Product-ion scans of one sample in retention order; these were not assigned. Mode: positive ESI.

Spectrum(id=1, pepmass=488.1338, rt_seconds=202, ions={155.0173: 384, 182.0276: 328, 208.0426: 526, 211.0057: 999, 237.0237: 346, 250.0527: 238, 254.0486: 523, 270.0430: 379, 337.0835: 217, 359.0936: 296})

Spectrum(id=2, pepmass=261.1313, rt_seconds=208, ions={84.0447: 31, 119.0484: 63, 120.0571: 342, 121.0612: 27, 146.0584: 24, 246.9609: 197, 261.1310: 999})

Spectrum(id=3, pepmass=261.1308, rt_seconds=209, ions={86.0964: 57, 91.0544: 105, 120.0564: 448, 246.9620: 248, 261.1301: 999})

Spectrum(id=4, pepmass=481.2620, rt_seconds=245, ions={104.1062: 32, 129.1035: 35, 179.1083: 41, 184.0713: 94, 263.0012: 255, 264.0069: 55, 281.1357: 39, 311.1014: 38, 481.2622: 999})

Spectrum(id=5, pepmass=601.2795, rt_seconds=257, ions={184.0756: 64, 217.0785: 53, 455.1934: 114, 598.2722: 57, 599.2686: 556, 601.2813: 999})

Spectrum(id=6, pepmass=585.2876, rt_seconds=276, ions={184.0734: 57, 305.1017: 29, 339.1595: 14, 415.1612: 17, 423.2408: 23, 499.2136: 15, 515.2006: 18, 582.2590: 24, 583.2728: 484, 585.2882: 999})

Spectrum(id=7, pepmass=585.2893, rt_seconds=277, ions={104.1065: 20, 161.0984: 16, 184.0744: 80, 253.1593: 14, 331.0957: 18, 401.1815: 34, 423.2351: 55, 582.2652: 20, 583.2721: 509, 585.2888: 999})

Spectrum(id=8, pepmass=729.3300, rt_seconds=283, ions={184.0750: 34, 363.0864: 22, 363.2172: 25, 493.1469: 24, 566.2786: 20, 567.2781: 70, 726.3146: 20, 727.1813: 27, 727.3124: 209, 729.3304: 999})

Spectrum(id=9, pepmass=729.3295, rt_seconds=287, ions={184.0772: 26, 567.2751: 32, 568.2784: 31, 569.2931: 29, 618.2449: 29, 727.3159: 203, 729.3309: 999})

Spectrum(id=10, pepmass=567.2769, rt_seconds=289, ions={104.1068: 29, 184.0730: 145, 185.0445: 22, 185.0777: 37, 331.0999: 58, 399.1585: 26, 401.1779: 30, 405.2281: 20, 565.2617: 252, 567.2782: 999})

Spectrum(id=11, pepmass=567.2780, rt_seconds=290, ions={104.1046: 16, 184.0733: 112, 185.0445: 24, 331.1000: 47, 373.1504: 17, 399.1689: 15, 455.1902: 15, 481.2017: 26, 565.2598: 109, 567.2773: 999})

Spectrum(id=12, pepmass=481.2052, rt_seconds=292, ions={184.0716: 102, 185.0441: 39, 415.1606: 62, 481.2053: 999})

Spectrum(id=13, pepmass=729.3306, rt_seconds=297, ions={184.0731: 37, 319.0965: 9, 363.0876: 17, 565.2653: 15, 567.2787: 80, 568.2792: 15, 617.2465: 10, 726.3013: 12, 727.3151: 93, 729.3291: 999})

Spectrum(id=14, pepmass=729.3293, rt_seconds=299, ions={184.0713: 44, 347.0956: 22, 365.1104: 14, 407.2299: 14, 567.2721: 31, 569.2939: 14, 708.4083: 14, 726.2958: 18, 727.3127: 118, 729.3309: 999})

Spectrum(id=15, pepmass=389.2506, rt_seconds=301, ions={387.2555: 28, 389.2504: 999})

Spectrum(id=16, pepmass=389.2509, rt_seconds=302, ions={387.2638: 32, 389.2512: 999})

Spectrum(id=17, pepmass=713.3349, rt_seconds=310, ions={184.0729: 12, 347.0972: 7, 365.1079: 6, 421.1342: 9, 551.2824: 57, 552.2885: 19, 583.2733: 10, 711.1939: 8, 711.3207: 22, 713.3361: 999})

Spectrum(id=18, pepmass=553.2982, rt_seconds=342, ions={104.1089: 16, 124.9994: 12, 184.0729: 103, 185.0418: 20, 331.1012: 24, 389.2396: 14, 391.2448: 12, 550.2708: 213, 551.2826: 490, 553.2987: 999})

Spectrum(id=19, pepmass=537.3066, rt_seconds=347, ions={104.1069: 180, 124.9992: 32, 157.1007: 34, 184.0729: 999, 185.0760: 41, 199.1477: 39, 283.2043: 37, 479.2148: 34, 520.3409: 159, 521.3469: 35})

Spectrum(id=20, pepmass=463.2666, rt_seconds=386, ions={333.2055: 24, 463.2665: 999})

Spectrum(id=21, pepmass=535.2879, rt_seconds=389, ions={184.0733: 35, 185.0426: 14, 203.0527: 14, 535.2880: 999})

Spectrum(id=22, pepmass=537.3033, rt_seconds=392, ions={185.0426: 8, 259.0793: 6, 375.2512: 5, 483.2467: 15, 535.2872: 201, 537.3036: 999})

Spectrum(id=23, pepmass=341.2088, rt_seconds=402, ions={105.0721: 455, 117.0697: 459, 119.0857: 694, 131.0853: 999, 133.1012: 599, 134.0960: 419, 145.1028: 562, 169.1003: 518, 296.2405: 485, 341.2072: 441})

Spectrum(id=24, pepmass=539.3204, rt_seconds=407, ions={184.0739: 195, 259.0788: 40, 483.2534: 36, 536.2928: 32, 537.3039: 291, 539.3178: 999})

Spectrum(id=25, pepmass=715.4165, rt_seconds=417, ions={184.0748: 178, 248.1439: 64, 273.1492: 74, 330.1809: 88, 365.2090: 135, 447.2534: 72, 561.3149: 122, 562.3359: 63, 713.4048: 143, 715.4211: 999})

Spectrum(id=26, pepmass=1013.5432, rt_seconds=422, ions={365.2063: 31, 625.2591: 33, 696.3301: 32, 1011.5267: 86, 1013.5432: 999})

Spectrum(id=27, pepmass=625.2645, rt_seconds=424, ions={393.9704: 32, 455.9869: 28, 475.9942: 35, 477.9884: 54, 540.0057: 129, 558.0178: 35, 622.0292: 999, 623.0310: 239, 625.2636: 205})

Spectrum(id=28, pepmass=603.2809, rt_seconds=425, ions={121.1034: 49, 184.0718: 41, 230.9939: 68, 249.0091: 60, 285.2436: 125, 340.2945: 72, 341.0535: 64, 377.2662: 999, 378.2701: 194, 603.2748: 129})

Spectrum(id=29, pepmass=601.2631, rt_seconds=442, ions={200.9529: 9, 270.9865: 95, 288.9960: 11, 339.2898: 27, 345.0254: 28, 530.2510: 12, 541.3435: 15, 601.2635: 999})

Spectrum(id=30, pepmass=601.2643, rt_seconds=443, ions={200.9557: 21, 270.9856: 81, 289.0035: 15, 327.1899: 16, 339.2940: 15, 601.2634: 999})

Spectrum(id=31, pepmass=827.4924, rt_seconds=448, ions={184.0742: 112, 321.1789: 46, 527.2395: 76, 529.2507: 47, 533.2714: 123, 534.2772: 55, 535.2867: 78, 824.4712: 98, 825.4758: 381, 827.4901: 999})

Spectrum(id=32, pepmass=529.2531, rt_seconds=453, ions={198.9739: 999, 199.9788: 39, 216.9840: 101, 341.3050: 74, 435.1891: 280, 436.1863: 74, 437.2031: 799, 438.2060: 277, 527.2321: 116, 529.2498: 346})

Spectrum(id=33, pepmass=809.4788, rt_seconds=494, ions={184.0773: 34, 194.9995: 26, 517.2773: 86, 518.2791: 57, 533.2753: 84, 641.4488: 61, 806.5025: 23, 809.4812: 999})

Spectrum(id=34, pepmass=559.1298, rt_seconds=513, ions={95.0877: 20, 184.8869: 41, 225.0681: 20, 286.0074: 21, 559.1311: 999})

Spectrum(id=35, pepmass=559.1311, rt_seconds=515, ions={80.9480: 40, 184.8882: 97, 385.1766: 34, 559.1294: 999})

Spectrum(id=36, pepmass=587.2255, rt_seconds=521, ions={483.2182: 112, 484.2250: 76, 485.2341: 86, 511.2132: 138, 513.2299: 108, 527.2068: 91, 529.2243: 70, 543.2377: 112, 545.2533: 123, 587.2278: 999})

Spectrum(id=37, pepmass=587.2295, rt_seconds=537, ions={184.8904: 124, 284.8169: 71, 483.2167: 139, 484.2256: 98, 485.2282: 131, 511.2112: 129, 527.2159: 179, 528.2083: 73, 543.2411: 158, 587.2283: 999})

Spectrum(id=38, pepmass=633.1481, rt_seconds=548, ions={127.0380: 20, 145.0496: 14, 242.8486: 16, 285.0071: 18, 287.0076: 14, 355.0687: 19, 357.0676: 16, 633.1508: 999})

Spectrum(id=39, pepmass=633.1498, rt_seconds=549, ions={184.8890: 26, 223.0648: 16, 281.0529: 15, 355.0663: 32, 357.0694: 32, 633.1495: 999})

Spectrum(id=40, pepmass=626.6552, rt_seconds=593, ions={190.9022: 400, 226.1810: 82, 270.2029: 86, 393.9761: 103, 541.0095: 124, 542.0156: 89, 559.0235: 112, 623.0310: 999, 624.0367: 971, 625.0299: 90})

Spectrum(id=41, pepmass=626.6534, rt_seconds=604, ions={190.9006: 452, 191.9020: 91, 208.9121: 78, 479.9979: 108, 541.0143: 118, 542.0085: 79, 560.0233: 75, 623.0348: 999, 624.0338: 774, 625.0427: 97})

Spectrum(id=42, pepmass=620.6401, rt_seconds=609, ions={331.9553: 86, 393.9714: 207, 413.9769: 120, 415.9706: 112, 455.9878: 173, 475.9932: 223, 477.9895: 307, 540.0061: 999, 541.0065: 117, 558.0154: 341})

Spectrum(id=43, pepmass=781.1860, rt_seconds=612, ions={80.9489: 22, 107.9671: 18, 223.0623: 27, 284.8167: 44, 285.8128: 14, 299.0609: 15, 342.7770: 34, 355.0681: 17, 357.0688: 24, 781.1876: 999})

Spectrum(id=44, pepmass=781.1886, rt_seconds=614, ions={107.9662: 21, 284.8119: 30, 285.0117: 17, 299.0604: 11, 342.7741: 32, 343.0239: 11, 355.0711: 16, 356.0712: 13, 357.0682: 28, 781.1882: 999})

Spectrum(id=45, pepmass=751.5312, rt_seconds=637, ions={80.9489: 32, 90.9775: 61, 190.9012: 72, 216.9229: 63, 226.9466: 54, 248.8626: 42, 469.2796: 63, 523.3270: 126, 524.3328: 29, 751.5339: 999})

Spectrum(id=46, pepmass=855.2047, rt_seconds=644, ions={158.9626: 47, 190.9015: 87, 216.9234: 201, 218.9234: 46, 226.9502: 225, 299.0618: 52, 352.8003: 105, 355.0743: 55, 356.0677: 55, 855.2079: 999})

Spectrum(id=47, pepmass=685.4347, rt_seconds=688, ions={80.9498: 26, 90.9747: 65, 158.9638: 100, 200.9488: 40, 216.9239: 137, 218.9196: 24, 226.9504: 189, 243.9431: 27, 347.0915: 26, 685.4346: 999})

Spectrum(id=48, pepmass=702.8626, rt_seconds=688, ions={90.9775: 100, 158.9623: 272, 176.0635: 29, 200.9549: 22, 216.9195: 34, 226.9514: 999, 227.9549: 24, 294.9389: 40, 362.9229: 101, 430.9153: 56})

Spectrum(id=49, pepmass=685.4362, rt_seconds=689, ions={90.9769: 18, 158.9632: 51, 175.0351: 10, 175.9542: 9, 216.9214: 28, 218.9173: 7, 226.9504: 67, 683.6370: 8, 685.4366: 999})

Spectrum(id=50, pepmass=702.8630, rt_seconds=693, ions={90.9765: 77, 158.9636: 270, 162.0493: 21, 200.9509: 25, 216.9241: 23, 226.9509: 999, 227.9565: 21, 294.9399: 57, 362.9271: 165, 430.9148: 52})

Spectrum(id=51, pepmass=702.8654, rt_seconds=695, ions={90.9775: 43, 158.9629: 215, 200.9504: 30, 216.9213: 36, 226.9512: 999, 227.9553: 45, 294.9379: 74, 298.0251: 24, 362.9237: 115, 430.9144: 49})

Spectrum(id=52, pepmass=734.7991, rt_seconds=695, ions={90.9769: 105, 158.9641: 345, 200.9505: 29, 216.9229: 36, 226.9510: 999, 227.9535: 23, 228.9565: 21, 294.9400: 84, 362.9269: 123, 430.9131: 27})

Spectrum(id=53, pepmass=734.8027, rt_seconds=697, ions={90.9772: 64, 158.9636: 291, 216.9223: 40, 226.9514: 999, 227.9567: 44, 294.9391: 37, 362.9239: 113, 430.9109: 36, 673.5080: 37, 691.5087: 33})

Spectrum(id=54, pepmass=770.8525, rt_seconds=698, ions={90.9767: 60, 158.9639: 228, 200.9518: 53, 226.9510: 999, 227.9552: 23, 228.9547: 37, 294.9425: 80, 362.9249: 238, 363.9334: 25, 430.9144: 147})

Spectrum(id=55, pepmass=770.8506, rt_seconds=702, ions={90.9773: 56, 158.9636: 223, 200.9514: 30, 216.9214: 42, 226.9506: 999, 227.9538: 56, 294.9391: 73, 362.9254: 249, 430.9139: 177, 498.9023: 21})

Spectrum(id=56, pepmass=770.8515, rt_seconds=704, ions={90.9760: 67, 158.9640: 168, 226.9508: 999, 227.9533: 40, 294.9392: 49, 362.9278: 264, 430.9121: 137, 498.9017: 23})

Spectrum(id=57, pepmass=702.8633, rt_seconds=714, ions={90.9765: 52, 158.9634: 209, 226.9510: 999, 227.9534: 37, 294.9402: 45, 362.9273: 129, 430.9145: 55})

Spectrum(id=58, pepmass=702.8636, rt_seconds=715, ions={90.9768: 74, 158.9642: 224, 226.9514: 999, 227.9559: 28, 294.9371: 43, 362.9250: 151, 430.9159: 59})

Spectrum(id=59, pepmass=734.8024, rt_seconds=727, ions={90.9763: 90, 158.9635: 326, 226.9512: 999, 227.9527: 26, 294.9390: 55, 362.9245: 158, 430.9165: 64, 673.4963: 27, 691.5042: 43})

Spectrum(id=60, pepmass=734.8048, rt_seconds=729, ions={90.9768: 123, 158.9636: 250, 226.9514: 999, 227.9538: 26, 294.9374: 51, 362.9266: 166, 430.9114: 66, 673.4970: 23, 691.5128: 32, 692.5063: 33})

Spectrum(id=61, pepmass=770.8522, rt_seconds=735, ions={90.9772: 36, 158.9633: 182, 226.9511: 999, 227.9568: 39, 294.9387: 66, 362.9258: 235, 363.9305: 21, 430.9144: 164, 498.9004: 26})

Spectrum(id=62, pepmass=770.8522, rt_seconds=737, ions={90.9767: 49, 158.9639: 148, 226.9511: 999, 227.9538: 36, 294.9373: 70, 362.9264: 237, 430.9128: 141, 498.8995: 23})

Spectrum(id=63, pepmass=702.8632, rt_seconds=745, ions={90.9766: 78, 158.9636: 218, 200.9529: 48, 226.9511: 999, 227.9550: 45, 228.9559: 25, 294.9407: 52, 362.9271: 153, 430.9134: 74})

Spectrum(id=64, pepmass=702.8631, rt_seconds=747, ions={90.9768: 68, 158.9643: 208, 200.9527: 53, 216.9211: 29, 226.9514: 999, 227.9561: 45, 294.9408: 23, 362.9275: 112, 430.9129: 54})

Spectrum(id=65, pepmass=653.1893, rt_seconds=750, ions={90.9772: 173, 158.9626: 411, 174.9518: 257, 200.9517: 999, 226.9507: 869, 310.9268: 190, 336.9254: 457, 347.0934: 317, 404.9129: 222, 653.1914: 853})

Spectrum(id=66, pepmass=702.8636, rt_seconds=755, ions={90.9768: 63, 158.9638: 255, 226.9513: 999, 227.9550: 34, 294.9398: 40, 362.9256: 161, 430.9132: 58})

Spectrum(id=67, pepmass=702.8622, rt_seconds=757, ions={90.9780: 88, 158.9636: 284, 200.9513: 87, 226.8772: 50, 226.9511: 999, 294.8640: 90, 320.8641: 41, 362.8460: 58, 362.9244: 114, 430.9094: 40})

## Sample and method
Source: Macrocystis
Instrument: maXis
Preparation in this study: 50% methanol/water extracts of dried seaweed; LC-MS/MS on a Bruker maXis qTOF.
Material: seaweed thallus
Extract: 50% methanol/water
Study: Macroalgae samples from Kona, HI
